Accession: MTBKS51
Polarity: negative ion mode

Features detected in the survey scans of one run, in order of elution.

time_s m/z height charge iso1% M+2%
1021 218.827 4.2e1 - - -
1021 715.181 1.1e1 - - -
1021 132.930 5.1e0 - - -
1022 113.926 5.0e1 - - -
1022 925.224 5.0e1 1 61 -
1022 197.807 2.6e1 - - -
1022 178.842 1.5e1 - - -
1022 242.173 4.5e1 - - -
1022 683.502 3.9e1 1 31 -
1022 713.168 3.9e1 - - -
1022 162.839 2.9e1 - - -
1022 132.868 2.3e1 - - -
1023 135.893 4.2e1 - - -
1023 669.485 2.2e1 - - -
1023 433.319 8.9e0 - - -
1023 195.809 2.4e1 - - -
1023 612.424 1.2e1 - - -
1023 738.575 1.1e1 - - -
1024 452.405 3.9e1 - - -
1024 585.350 2.4e1 - - -
1024 102.932 1.7e1 - - -
1024 312.833 9.3e0 - - -
1024 185.853 6.1e0 - - -
1024 695.541 2.5e1 - - -
1024 150.893 1.8e1 - - -
1024 137.888 1.6e1 - - -
1024 573.174 1.2e1 - - -
1025 697.500 4.5e1 - - -
1025 220.820 3.7e1 - - -
1025 698.512 3.3e1 - - -
1025 184.863 3.1e1 - - -
1025 541.407 2.9e1 - - -
1025 202.861 1.8e1 - - -
1025 120.896 1.7e1 - - -
1025 125.926 1.3e1 - - -
1026 925.220 3.6e1 - - -
1026 201.856 3.8e1 - - -
1026 700.498 2.4e1 - - -
1026 627.459 1.8e1 - - -
1026 114.931 1.6e1 - - -
